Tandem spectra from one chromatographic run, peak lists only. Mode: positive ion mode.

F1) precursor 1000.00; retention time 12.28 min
```text
130.065 (9999)
141.066 (7465)
113.964 (3061)
84.081 (2286)
87.004 (1846)
270.123 (1792)
98.984 (1758)
70.065 (1601)
86.096 (1460)
72.937 (1211)
77.999 (1133)
401.197 (910)
91.054 (862)
63.998 (744)
53.002 (652)
131.068 (631)
95.085 (620)
132.080 (611)
90.947 (600)
121.065 (576)
81.070 (507)
56.965 (464)
```

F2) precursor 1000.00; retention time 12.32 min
```text
130.065 (9999)
141.066 (7821)
270.123 (2416)
113.964 (2182)
84.081 (1827)
401.197 (1426)
87.004 (1411)
98.984 (1411)
70.065 (1362)
86.096 (1316)
77.999 (831)
72.937 (831)
95.085 (700)
63.998 (696)
132.080 (652)
131.068 (652)
91.054 (636)
53.003 (591)
81.070 (574)
214.133 (543)
272.139 (529)
121.065 (483)
```

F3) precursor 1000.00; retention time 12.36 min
```text
130.065 (9999)
141.066 (7768)
270.123 (2241)
113.964 (1961)
401.197 (1932)
84.081 (1644)
87.004 (1400)
131.068 (774)
132.080 (690)
63.998 (685)
72.937 (684)
70.065 (658)
98.984 (647)
77.999 (627)
214.133 (547)
86.096 (528)
272.139 (511)
402.200 (437)
113.071 (424)
95.085 (378)
91.054 (373)
118.065 (365)
```

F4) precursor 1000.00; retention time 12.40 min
```text
130.065 (9999)
141.066 (7987)
270.123 (2480)
401.197 (1854)
84.081 (1415)
113.964 (1365)
70.065 (1160)
87.004 (933)
98.984 (897)
86.096 (831)
131.068 (718)
132.080 (671)
214.133 (559)
72.937 (507)
95.085 (506)
272.139 (495)
63.998 (491)
402.200 (485)
77.999 (451)
113.071 (423)
142.069 (384)
91.054 (354)
```

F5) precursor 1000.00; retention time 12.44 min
```text
130.065 (9999)
141.066 (7690)
270.123 (2673)
113.964 (1789)
401.197 (1644)
84.081 (1494)
70.065 (1164)
98.984 (1055)
87.004 (1044)
86.096 (858)
131.068 (763)
132.080 (698)
77.999 (644)
72.937 (602)
63.998 (461)
214.134 (457)
95.085 (454)
113.071 (454)
91.054 (441)
272.139 (421)
402.201 (388)
105.070 (369)
```

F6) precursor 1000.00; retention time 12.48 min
```text
130.065 (9999)
141.066 (7587)
270.123 (2546)
113.964 (2392)
84.081 (1864)
70.065 (1659)
87.004 (1620)
98.984 (1338)
401.197 (1293)
86.096 (1248)
77.999 (929)
72.937 (878)
63.998 (821)
131.068 (759)
95.085 (597)
132.081 (568)
90.948 (528)
81.070 (524)
53.003 (515)
214.134 (496)
113.071 (432)
56.965 (429)
```

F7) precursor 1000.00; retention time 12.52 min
```text
130.065 (9999)
141.066 (7333)
113.964 (4863)
84.081 (3425)
87.004 (2727)
70.065 (2622)
98.984 (2413)
86.096 (2269)
270.123 (2021)
77.999 (1698)
72.937 (1553)
63.998 (1451)
90.948 (1112)
401.196 (947)
56.965 (862)
53.003 (823)
132.080 (738)
88.076 (726)
106.992 (723)
131.068 (720)
149.023 (695)
81.070 (648)
```

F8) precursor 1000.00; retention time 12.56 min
```text
113.964 (9999)
130.065 (8944)
84.081 (6210)
141.066 (6093)
87.004 (5580)
70.065 (5556)
98.984 (4921)
86.096 (4738)
77.999 (3303)
72.937 (3227)
63.998 (2700)
90.948 (2322)
53.003 (1889)
56.965 (1841)
106.992 (1716)
88.076 (1478)
270.123 (1376)
91.054 (1330)
72.044 (1216)
149.023 (1172)
81.070 (1117)
121.065 (1019)
```

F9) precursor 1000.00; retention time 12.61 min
```text
113.964 (9999)
70.065 (6269)
84.081 (6044)
86.096 (5786)
87.004 (5454)
98.984 (5424)
77.999 (3696)
130.065 (3676)
72.937 (3117)
90.948 (2976)
63.998 (2734)
53.003 (2058)
141.066 (1722)
56.965 (1573)
91.054 (1505)
106.992 (1485)
98.060 (1385)
149.023 (1291)
88.004 (1243)
88.076 (1238)
81.070 (1226)
72.044 (1182)
```

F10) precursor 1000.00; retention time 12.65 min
```text
113.964 (9999)
84.081 (5502)
87.004 (5351)
70.065 (4353)
86.096 (3918)
77.999 (3769)
98.984 (3464)
72.937 (2778)
63.998 (2357)
90.948 (2319)
321.075 (2125)
56.965 (1810)
88.076 (1659)
106.992 (1518)
53.003 (1492)
130.065 (1188)
91.054 (1111)
131.974 (1048)
88.004 (1003)
81.070 (977)
72.044 (976)
78.997 (954)
```

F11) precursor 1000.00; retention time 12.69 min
```text
113.964 (9999)
321.075 (6562)
84.081 (6298)
70.065 (6113)
98.984 (6078)
87.004 (5361)
86.096 (5126)
77.999 (3693)
72.937 (3169)
63.998 (2956)
90.948 (2903)
53.003 (2403)
56.965 (2120)
106.992 (1468)
57.070 (1422)
149.023 (1410)
72.044 (1346)
91.054 (1344)
81.070 (1326)
88.004 (1293)
88.076 (1260)
55.055 (1145)
```

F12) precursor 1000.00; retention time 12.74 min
```text
113.964 (9999)
321.076 (7621)
84.081 (5556)
70.065 (5322)
98.984 (5263)
86.096 (4865)
87.004 (4577)
77.999 (3322)
72.937 (3020)
63.998 (2932)
90.948 (2685)
53.003 (2035)
56.965 (1966)
106.992 (1372)
149.023 (1351)
81.070 (1301)
57.070 (1238)
91.054 (1212)
55.055 (1104)
72.044 (1103)
88.004 (1064)
322.079 (1056)
```

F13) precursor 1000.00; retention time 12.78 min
```text
113.964 (9999)
87.004 (5878)
84.081 (5351)
321.076 (5151)
70.065 (4580)
77.999 (4047)
86.096 (4001)
98.984 (3896)
72.937 (3132)
63.998 (2041)
90.948 (1930)
56.965 (1586)
53.003 (1445)
106.992 (1413)
57.070 (1337)
88.076 (1182)
55.055 (918)
108.958 (882)
81.070 (877)
322.079 (860)
91.054 (854)
72.044 (842)
```

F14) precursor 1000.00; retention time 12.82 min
```text
113.964 (9999)
84.081 (6044)
98.984 (6000)
87.004 (5429)
321.075 (4963)
70.065 (4599)
86.096 (4177)
77.999 (3672)
72.937 (3132)
90.948 (2693)
63.998 (2185)
53.003 (1894)
56.965 (1837)
149.023 (1467)
63.000 (1346)
106.992 (1328)
57.070 (1144)
81.070 (1109)
88.076 (1100)
55.055 (1091)
72.044 (1022)
131.974 (1004)
```

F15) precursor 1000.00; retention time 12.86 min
```text
113.964 (9999)
98.984 (6147)
84.081 (6005)
87.004 (5458)
70.065 (5244)
86.096 (4414)
77.999 (3589)
72.937 (3222)
321.075 (3003)
90.948 (2464)
63.998 (2218)
53.003 (2171)
56.965 (1782)
106.992 (1672)
63.000 (1561)
81.070 (1338)
88.076 (1254)
149.023 (1249)
55.055 (1144)
91.054 (1120)
98.060 (1114)
57.070 (1104)
```

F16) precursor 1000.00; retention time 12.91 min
```text
113.964 (9999)
84.081 (5829)
98.984 (5742)
87.004 (5053)
70.065 (4875)
86.096 (4045)
77.999 (3569)
72.937 (2824)
90.948 (2634)
63.998 (2190)
53.003 (1932)
56.965 (1775)
321.075 (1439)
63.000 (1431)
106.992 (1427)
149.023 (1177)
88.004 (1044)
78.997 (1036)
55.055 (1020)
88.076 (992)
57.070 (978)
131.974 (976)
```

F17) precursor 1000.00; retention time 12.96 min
```text
113.964 (9999)
98.984 (5253)
84.081 (4917)
70.065 (4870)
87.004 (4511)
86.096 (3769)
77.999 (3286)
72.937 (2810)
90.948 (2639)
63.998 (2406)
56.965 (1821)
53.003 (1595)
106.992 (1393)
63.000 (1216)
131.974 (1150)
149.023 (1095)
88.076 (1075)
91.054 (1019)
72.044 (1005)
108.958 (982)
78.997 (940)
88.004 (925)
```

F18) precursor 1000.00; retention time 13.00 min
```text
113.964 (9999)
98.984 (6069)
84.081 (5585)
87.004 (5175)
70.065 (4943)
86.096 (3845)
77.999 (3484)
72.937 (3171)
90.948 (3037)
63.998 (2093)
53.003 (2032)
56.965 (1827)
63.000 (1520)
106.992 (1501)
149.023 (1304)
72.044 (1091)
108.958 (1089)
131.974 (1085)
55.055 (1060)
81.070 (1021)
88.075 (1016)
88.004 (951)
```

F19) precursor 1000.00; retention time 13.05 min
```text
113.964 (9999)
98.984 (6015)
84.081 (5341)
70.065 (4995)
87.004 (4792)
86.096 (3728)
77.999 (3281)
72.937 (3034)
90.948 (2959)
63.998 (2453)
53.003 (2012)
56.965 (1914)
106.992 (1455)
63.000 (1411)
88.076 (1310)
72.044 (1219)
149.023 (1075)
81.070 (1073)
131.974 (1065)
78.997 (1050)
108.958 (1023)
91.054 (993)
```

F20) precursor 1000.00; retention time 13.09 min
```text
113.964 (9999)
98.984 (6298)
84.081 (5991)
87.004 (5371)
70.065 (4919)
86.096 (4123)
77.999 (3540)
72.937 (2903)
90.948 (2624)
53.003 (2189)
63.998 (2086)
56.965 (1788)
63.000 (1584)
106.992 (1466)
131.974 (1357)
305.080 (1346)
149.023 (1248)
108.958 (1235)
88.076 (1229)
81.070 (1194)
88.004 (1184)
72.044 (1095)
```

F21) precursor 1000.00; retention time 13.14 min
```text
113.964 (9999)
84.081 (6240)
98.984 (5849)
87.004 (5429)
70.065 (4616)
305.080 (3676)
86.096 (3513)
77.999 (3203)
72.937 (2949)
90.948 (2590)
63.998 (2169)
53.003 (2074)
56.965 (1808)
63.000 (1676)
144.044 (1636)
106.992 (1451)
81.070 (1267)
149.023 (1144)
277.085 (1116)
72.044 (1075)
98.060 (1053)
131.974 (998)
```

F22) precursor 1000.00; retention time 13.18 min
```text
113.964 (9999)
305.080 (7446)
84.081 (6147)
98.984 (5898)
70.065 (5053)
87.004 (5004)
86.096 (4028)
77.999 (3210)
72.937 (3076)
144.044 (2544)
90.948 (2286)
53.003 (2123)
277.085 (2042)
56.965 (1865)
63.998 (1860)
63.000 (1427)
106.992 (1311)
149.023 (1307)
81.070 (1255)
72.044 (1164)
55.055 (1153)
91.054 (1139)
```

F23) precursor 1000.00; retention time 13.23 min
```text
305.080 (9999)
113.964 (6674)
84.081 (3991)
87.004 (3562)
98.984 (3462)
277.085 (3032)
70.065 (2915)
77.999 (2859)
144.044 (2220)
86.096 (2158)
72.937 (2157)
306.084 (1534)
63.998 (1466)
90.948 (1388)
53.003 (1207)
56.965 (1135)
81.070 (887)
106.992 (831)
88.021 (781)
281.080 (758)
323.091 (665)
149.023 (651)
```

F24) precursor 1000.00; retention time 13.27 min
```text
305.081 (9999)
277.086 (3476)
113.964 (3171)
84.081 (2414)
87.004 (1935)
144.044 (1920)
98.984 (1863)
306.084 (1666)
70.065 (1532)
86.096 (1090)
72.937 (1070)
77.999 (1052)
63.998 (940)
323.091 (922)
345.073 (829)
281.080 (788)
53.003 (661)
88.021 (621)
90.948 (556)
278.089 (515)
81.070 (476)
56.965 (427)
```

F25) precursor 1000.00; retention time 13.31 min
```text
305.081 (9999)
277.086 (3442)
113.964 (2347)
144.044 (2097)
84.081 (1913)
306.084 (1744)
87.004 (1595)
98.984 (1321)
70.065 (1170)
323.091 (1081)
86.096 (948)
281.081 (793)
345.073 (790)
77.999 (779)
72.937 (748)
63.998 (721)
88.021 (651)
90.948 (536)
278.089 (527)
53.003 (495)
56.965 (387)
287.070 (384)
```

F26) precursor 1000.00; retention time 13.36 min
```text
305.081 (9999)
277.086 (3335)
144.044 (3144)
113.964 (2375)
84.081 (1903)
306.084 (1822)
87.004 (1439)
98.984 (1299)
70.065 (1142)
323.092 (1051)
345.073 (934)
88.022 (863)
86.096 (818)
281.081 (763)
72.937 (720)
77.999 (691)
63.998 (688)
278.089 (504)
53.003 (489)
190.086 (472)
90.948 (453)
287.070 (380)
```

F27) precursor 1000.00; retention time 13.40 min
```text
305.080 (9999)
144.044 (4694)
277.085 (3166)
113.964 (3093)
84.081 (2046)
98.984 (1809)
87.004 (1727)
306.084 (1655)
70.065 (1479)
88.021 (1393)
86.096 (1078)
77.999 (980)
72.937 (945)
345.073 (907)
323.091 (774)
281.080 (727)
63.998 (716)
190.086 (643)
90.948 (639)
53.003 (591)
56.965 (582)
278.089 (483)
```

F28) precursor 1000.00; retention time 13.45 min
```text
305.081 (9999)
144.044 (8324)
113.964 (5927)
84.081 (3933)
87.004 (3630)
277.086 (3132)
98.984 (3010)
70.065 (2925)
88.022 (2617)
86.096 (2102)
77.999 (1955)
72.937 (1857)
63.998 (1561)
306.084 (1507)
90.948 (1317)
53.003 (1251)
56.965 (1186)
106.992 (853)
345.073 (832)
190.086 (823)
59.049 (771)
108.958 (745)
```

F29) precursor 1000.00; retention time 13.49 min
```text
113.964 (9999)
144.044 (8705)
87.004 (5698)
305.080 (5341)
84.081 (5024)
98.984 (4111)
70.065 (3994)
77.999 (3823)
72.937 (3210)
88.021 (3105)
86.096 (2632)
90.948 (2519)
56.965 (2021)
63.998 (1987)
106.992 (1684)
277.085 (1551)
88.076 (1515)
53.003 (1476)
59.049 (1417)
131.974 (1151)
58.065 (1012)
72.044 (998)
```

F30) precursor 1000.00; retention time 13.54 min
```text
113.964 (9999)
84.081 (5634)
98.984 (5629)
87.004 (5385)
70.065 (4689)
77.999 (3554)
86.096 (3386)
144.044 (3208)
72.937 (2925)
90.948 (2846)
63.998 (2439)
56.965 (2131)
53.002 (1975)
305.080 (1708)
59.049 (1406)
149.023 (1304)
88.021 (1290)
106.992 (1268)
131.974 (1191)
72.044 (1129)
88.004 (1046)
88.076 (1022)
```

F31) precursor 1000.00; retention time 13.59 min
```text
113.963 (9999)
84.081 (5786)
98.984 (5312)
87.004 (5209)
70.065 (4616)
77.999 (3715)
86.096 (3300)
72.937 (2837)
90.948 (2746)
63.998 (2568)
53.002 (2109)
56.965 (1805)
106.992 (1636)
59.049 (1348)
108.958 (1279)
144.044 (1227)
88.076 (1196)
91.054 (1167)
105.070 (1111)
131.974 (1083)
72.044 (1070)
305.080 (1056)
```

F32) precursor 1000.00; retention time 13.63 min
```text
113.964 (9999)
87.004 (4860)
84.081 (4692)
98.984 (4592)
70.065 (4238)
77.999 (3442)
72.937 (2910)
86.097 (2702)
63.998 (2685)
90.948 (2590)
56.965 (1891)
53.003 (1805)
106.992 (1598)
88.076 (1383)
59.050 (1257)
91.054 (1189)
105.070 (1099)
72.045 (1078)
108.958 (1025)
84.960 (995)
149.023 (980)
131.974 (965)
```

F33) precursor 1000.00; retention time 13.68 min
```text
113.964 (9999)
98.984 (6020)
84.081 (5678)
87.004 (5302)
70.065 (4880)
86.096 (3557)
77.999 (3515)
72.937 (3310)
63.998 (3171)
90.948 (2732)
53.003 (2146)
56.965 (1863)
105.070 (1741)
91.054 (1737)
106.992 (1562)
149.023 (1283)
88.076 (1186)
72.044 (1166)
55.055 (1149)
81.070 (1120)
59.049 (1075)
131.974 (1036)
```

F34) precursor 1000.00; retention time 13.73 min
```text
113.964 (9999)
70.065 (7275)
98.984 (6108)
84.081 (5898)
87.004 (5366)
86.096 (4794)
63.998 (3571)
77.999 (3530)
72.937 (3291)
105.070 (3056)
90.948 (2544)
53.003 (2228)
91.054 (2098)
56.965 (1681)
98.060 (1479)
106.992 (1451)
55.055 (1261)
81.070 (1256)
79.054 (1226)
72.044 (1200)
88.075 (1030)
59.049 (1023)
```

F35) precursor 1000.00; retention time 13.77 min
```text
70.065 (9999)
113.963 (9809)
86.096 (8671)
84.081 (5781)
87.004 (5331)
98.984 (5302)
77.999 (3991)
72.937 (3003)
98.060 (2920)
90.948 (2489)
105.070 (2412)
63.998 (2302)
91.054 (2097)
53.002 (2010)
211.143 (1936)
56.965 (1682)
106.992 (1488)
72.044 (1334)
88.076 (1277)
55.054 (1168)
81.070 (1115)
114.091 (1080)
```

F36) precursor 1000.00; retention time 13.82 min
```text
70.065 (9999)
113.964 (8910)
86.096 (8300)
87.004 (4938)
84.081 (4633)
98.984 (4555)
77.999 (3017)
98.060 (2871)
72.937 (2634)
211.144 (2014)
90.948 (1927)
63.998 (1821)
53.003 (1620)
56.965 (1507)
91.054 (1304)
114.091 (1260)
105.070 (1247)
106.992 (1230)
72.044 (1167)
88.076 (956)
88.004 (919)
69.070 (888)
```

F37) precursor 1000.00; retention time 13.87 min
```text
70.065 (9999)
113.963 (9315)
86.096 (8168)
84.081 (5331)
87.004 (5136)
98.984 (4675)
77.999 (3684)
72.937 (2907)
98.060 (2571)
211.143 (2431)
90.947 (2312)
63.998 (2097)
53.002 (1730)
56.965 (1711)
91.054 (1456)
114.091 (1448)
72.044 (1409)
106.992 (1194)
108.958 (1133)
131.974 (1089)
105.070 (1046)
88.075 (1014)
```

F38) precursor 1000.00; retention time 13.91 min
```text
70.065 (9999)
113.964 (9462)
86.096 (7885)
87.004 (5663)
84.081 (5410)
98.984 (4375)
77.999 (3918)
72.937 (2951)
98.060 (2264)
90.948 (2178)
211.144 (1689)
63.998 (1658)
53.003 (1637)
56.965 (1622)
132.044 (1544)
72.044 (1294)
106.992 (1240)
114.091 (1094)
91.054 (1028)
149.023 (947)
88.004 (846)
131.974 (831)
```

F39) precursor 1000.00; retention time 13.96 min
```text
113.964 (9999)
70.065 (8935)
86.096 (7485)
84.081 (5009)
87.004 (4899)
98.984 (4838)
77.999 (3564)
90.948 (2746)
72.937 (2695)
98.060 (2434)
63.998 (2029)
132.044 (2016)
211.144 (1882)
53.003 (1865)
56.965 (1678)
106.992 (1372)
114.091 (1247)
72.044 (1190)
91.054 (1167)
88.076 (1153)
88.004 (1089)
81.070 (1065)
```

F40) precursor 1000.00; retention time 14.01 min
```text
113.964 (9999)
70.065 (8793)
86.096 (7314)
98.984 (5580)
87.004 (5356)
84.081 (5317)
77.999 (3730)
72.937 (3230)
90.948 (2915)
98.060 (2387)
63.998 (2070)
132.044 (2024)
53.003 (1935)
56.965 (1824)
211.144 (1821)
106.992 (1440)
149.023 (1427)
72.044 (1410)
88.076 (1204)
131.974 (1141)
108.958 (1135)
91.054 (1113)
```

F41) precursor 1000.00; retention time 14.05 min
```text
113.964 (9999)
70.065 (8822)
86.096 (7148)
87.004 (6025)
84.081 (5981)
98.984 (4624)
77.999 (4231)
72.937 (2766)
90.948 (2629)
63.998 (2057)
98.060 (1916)
53.002 (1872)
56.965 (1813)
211.086 (1498)
149.023 (1224)
211.144 (1210)
106.992 (1200)
72.044 (1171)
193.076 (1151)
169.076 (1038)
131.974 (1032)
132.044 (1016)
```

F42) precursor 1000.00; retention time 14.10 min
```text
113.964 (9999)
70.065 (7265)
86.096 (6279)
87.004 (5654)
98.984 (5327)
84.081 (5322)
211.086 (4641)
193.076 (4182)
77.999 (4108)
169.076 (3779)
72.937 (2932)
90.948 (2695)
56.965 (1887)
63.998 (1878)
53.003 (1778)
98.060 (1703)
211.143 (1610)
106.992 (1521)
149.023 (1183)
108.958 (1181)
72.044 (1107)
78.997 (1077)
```

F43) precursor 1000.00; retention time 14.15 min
```text
211.086 (9999)
113.964 (9389)
193.076 (8276)
70.065 (6967)
169.076 (6948)
86.096 (5942)
87.004 (5790)
84.081 (4980)
98.984 (4526)
77.999 (3715)
72.937 (2834)
90.948 (2251)
53.003 (1930)
56.965 (1647)
63.998 (1633)
98.060 (1481)
106.992 (1225)
88.004 (1177)
211.144 (1058)
149.023 (1040)
72.044 (1022)
91.054 (994)
```

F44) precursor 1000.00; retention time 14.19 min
```text
211.087 (9999)
193.076 (8466)
169.076 (7568)
113.964 (5585)
70.065 (4135)
87.004 (3288)
86.096 (3154)
84.081 (3022)
98.984 (2907)
77.999 (2101)
72.937 (1684)
90.948 (1500)
212.090 (1155)
63.998 (1112)
53.003 (1048)
56.965 (1039)
98.060 (837)
185.071 (804)
194.079 (759)
106.992 (731)
88.004 (709)
59.049 (705)
```

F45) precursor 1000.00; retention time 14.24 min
```text
211.086 (9999)
193.076 (8612)
169.076 (7729)
113.964 (4155)
87.004 (2394)
70.065 (2265)
84.081 (2247)
86.096 (1864)
98.984 (1745)
77.999 (1534)
72.937 (1188)
212.090 (1171)
194.079 (849)
90.948 (809)
63.998 (806)
185.071 (804)
56.965 (727)
53.003 (668)
106.992 (631)
170.079 (625)
59.049 (564)
98.060 (531)
```

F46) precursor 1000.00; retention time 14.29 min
```text
211.086 (9999)
193.076 (8315)
169.076 (7524)
113.964 (3647)
87.004 (2308)
70.065 (2265)
84.081 (2079)
86.096 (1808)
98.984 (1753)
77.999 (1238)
72.937 (1154)
212.089 (1147)
185.071 (904)
90.948 (884)
194.079 (873)
56.965 (723)
170.079 (636)
53.003 (614)
59.049 (562)
63.998 (554)
106.992 (549)
98.060 (489)
```

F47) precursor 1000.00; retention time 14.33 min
```text
211.086 (9999)
193.076 (8715)
169.076 (7831)
113.964 (5029)
70.065 (3169)
87.004 (3015)
84.081 (2802)
86.096 (2534)
98.984 (2256)
77.999 (1981)
72.937 (1424)
90.948 (1326)
212.089 (1016)
63.998 (1012)
56.965 (968)
59.049 (869)
185.071 (818)
194.079 (814)
53.003 (807)
106.992 (728)
108.958 (686)
98.060 (673)
```

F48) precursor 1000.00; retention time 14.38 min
```text
211.086 (9999)
113.964 (9467)
193.076 (8964)
169.076 (8110)
87.004 (5219)
70.065 (5151)
84.081 (4585)
98.984 (4184)
86.096 (4111)
77.999 (3149)
72.937 (2458)
90.948 (2352)
59.049 (1905)
53.003 (1711)
56.965 (1673)
63.998 (1673)
106.992 (1163)
98.060 (1044)
211.144 (1000)
131.974 (985)
57.070 (978)
149.023 (961)
```

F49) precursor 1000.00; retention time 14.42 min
```text
113.964 (9999)
70.065 (6777)
87.004 (5673)
84.081 (5454)
86.096 (5122)
98.984 (4753)
211.086 (4270)
77.999 (4084)
193.076 (3796)
169.076 (3357)
59.049 (3288)
72.937 (2856)
90.948 (2536)
53.003 (1955)
56.965 (1849)
63.998 (1683)
98.060 (1319)
106.992 (1187)
57.070 (1151)
88.076 (1103)
72.044 (1092)
149.023 (1066)
```

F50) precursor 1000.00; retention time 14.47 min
```text
113.964 (9999)
70.065 (6708)
87.004 (5663)
84.081 (5537)
98.984 (5366)
86.096 (5239)
59.049 (4904)
77.999 (3967)
72.937 (3047)
90.948 (2983)
53.003 (2219)
63.998 (2125)
211.086 (2024)
57.070 (2008)
56.965 (1983)
193.076 (1701)
169.076 (1579)
98.060 (1483)
149.023 (1372)
106.992 (1328)
72.044 (1304)
88.076 (1222)
```

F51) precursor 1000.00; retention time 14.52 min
```text
113.964 (9999)
59.049 (7328)
87.004 (5956)
84.081 (5639)
70.065 (5219)
86.096 (4211)
98.984 (4191)
77.999 (3816)
72.937 (2766)
90.948 (2401)
57.070 (2189)
53.003 (1819)
63.998 (1806)
56.965 (1747)
106.992 (1324)
88.004 (1167)
88.076 (1092)
131.974 (1090)
98.060 (1082)
72.044 (1047)
108.958 (993)
149.023 (981)
```

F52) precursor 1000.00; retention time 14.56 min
```text
113.964 (9999)
59.049 (7865)
70.065 (5966)
84.081 (5561)
87.004 (5327)
98.984 (5307)
86.096 (4848)
77.999 (3723)
72.937 (3142)
57.070 (2505)
90.948 (2450)
53.003 (2363)
56.965 (1843)
63.998 (1792)
98.060 (1472)
106.992 (1379)
149.023 (1313)
88.076 (1175)
108.958 (1130)
131.974 (1107)
81.070 (1050)
55.055 (987)
```

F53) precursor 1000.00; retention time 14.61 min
```text
113.964 (9999)
59.049 (6884)
70.065 (5810)
87.004 (5444)
84.081 (4931)
98.984 (4819)
86.096 (4699)
77.999 (3606)
90.948 (2854)
72.937 (2690)
53.003 (2284)
57.070 (2142)
56.965 (1976)
63.998 (1654)
106.992 (1260)
81.070 (1258)
108.958 (1239)
98.060 (1222)
131.974 (1123)
149.023 (1114)
88.076 (1008)
55.055 (994)
```

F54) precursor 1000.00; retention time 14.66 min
```text
113.964 (9999)
87.004 (5478)
84.081 (5288)
70.065 (4973)
98.984 (4458)
59.049 (4140)
77.999 (4069)
86.096 (3850)
72.937 (2773)
90.948 (2483)
53.003 (2106)
63.998 (1952)
56.965 (1878)
57.070 (1665)
88.004 (1273)
106.992 (1249)
131.974 (1141)
88.076 (1115)
149.023 (1105)
108.958 (1091)
81.070 (1041)
55.055 (1023)
```

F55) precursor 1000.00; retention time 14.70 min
```text
113.964 (9999)
70.065 (6244)
98.984 (5458)
84.081 (5361)
86.096 (5253)
87.004 (5244)
77.999 (3935)
90.948 (3078)
59.049 (3054)
72.937 (2907)
53.003 (2237)
56.965 (2070)
63.998 (2023)
57.070 (1561)
81.070 (1528)
98.060 (1413)
149.023 (1344)
106.992 (1315)
108.958 (1291)
72.044 (1271)
131.974 (1263)
55.055 (1189)
```

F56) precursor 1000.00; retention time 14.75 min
```text
113.964 (9999)
70.065 (5654)
84.081 (5449)
87.004 (5439)
98.984 (5146)
86.096 (4389)
77.999 (4011)
72.937 (2690)
90.948 (2551)
53.003 (2019)
63.998 (1643)
56.965 (1634)
59.049 (1606)
57.070 (1435)
106.992 (1428)
98.060 (1335)
149.023 (1291)
55.055 (1188)
88.004 (1163)
131.974 (1163)
108.958 (1158)
81.070 (1095)
```

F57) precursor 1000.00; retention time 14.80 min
```text
113.964 (9999)
87.004 (6264)
84.081 (5063)
70.065 (4938)
98.984 (4299)
77.999 (3842)
86.096 (3423)
72.937 (2710)
90.948 (2391)
63.998 (1896)
53.003 (1804)
56.965 (1780)
106.992 (1224)
55.055 (1098)
81.070 (1033)
131.974 (1030)
88.004 (1012)
59.049 (972)
88.076 (953)
98.060 (940)
83.085 (925)
72.044 (873)
```

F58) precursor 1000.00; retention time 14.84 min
```text
113.964 (9999)
87.004 (5463)
70.065 (5439)
98.984 (5336)
84.081 (5151)
86.096 (4702)
77.999 (3745)
90.948 (2851)
72.937 (2741)
100.112 (2287)
225.196 (2119)
83.085 (2109)
63.998 (1949)
56.965 (1806)
53.003 (1680)
61.040 (1556)
81.070 (1482)
55.055 (1382)
106.992 (1289)
98.060 (1251)
88.004 (1241)
88.076 (1149)
```

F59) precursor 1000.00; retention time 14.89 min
```text
113.964 (9999)
225.196 (5751)
84.081 (5209)
70.065 (5180)
87.004 (5180)
100.112 (4282)
98.984 (4238)
77.999 (3906)
86.096 (3796)
83.085 (3354)
72.937 (2854)
61.040 (2788)
90.948 (2683)
63.998 (2116)
53.003 (1985)
56.965 (1981)
143.118 (1817)
55.055 (1777)
106.992 (1402)
81.070 (1351)
98.060 (1110)
59.049 (1100)
```

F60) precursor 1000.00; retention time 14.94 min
```text
225.196 (9999)
113.964 (9174)
100.112 (6752)
87.004 (5898)
83.085 (5048)
84.081 (4973)
70.065 (4606)
61.040 (4226)
98.984 (4018)
86.096 (3542)
77.999 (3413)
143.118 (3191)
72.937 (2597)
55.055 (2447)
90.948 (1992)
56.965 (1608)
63.998 (1564)
53.003 (1528)
106.992 (1200)
226.199 (1168)
149.023 (1125)
108.958 (1069)
```

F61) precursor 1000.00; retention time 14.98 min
```text
225.196 (9999)
113.964 (5986)
100.112 (5976)
83.086 (4170)
87.004 (3737)
61.040 (3733)
84.081 (3720)
143.118 (3139)
70.065 (2927)
98.984 (2583)
77.999 (2427)
86.096 (2232)
55.055 (2031)
72.937 (1853)
63.998 (1305)
90.948 (1299)
226.199 (1134)
56.965 (1045)
53.003 (954)
88.004 (768)
81.070 (740)
106.992 (738)
```

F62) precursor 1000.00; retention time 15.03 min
```text
225.196 (9999)
113.964 (6987)
100.112 (6230)
83.085 (4775)
87.004 (4282)
61.040 (4189)
84.081 (4157)
98.984 (3508)
70.065 (3393)
143.118 (3249)
86.096 (2929)
77.999 (2573)
55.055 (2385)
72.937 (1991)
90.948 (1356)
53.003 (1313)
63.998 (1299)
226.199 (1122)
56.965 (1111)
59.049 (890)
106.992 (887)
98.060 (834)
```

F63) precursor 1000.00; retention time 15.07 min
```text
113.964 (9999)
225.196 (9066)
100.112 (6161)
87.004 (5815)
84.081 (5078)
83.086 (3569)
77.999 (3442)
61.040 (3169)
70.065 (3112)
98.984 (2553)
143.118 (2519)
72.937 (2502)
86.096 (1896)
56.965 (1830)
55.055 (1683)
63.998 (1495)
90.948 (1422)
59.049 (1376)
53.003 (1349)
106.992 (1229)
88.076 (1186)
58.065 (1163)
```

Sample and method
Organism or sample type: Actinokineospora sp. EG49
Acquired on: Q Exactive
Method: Q Exactive
Strain: EG49
Dataset: Actinokineospora EG49 elicitation
Repository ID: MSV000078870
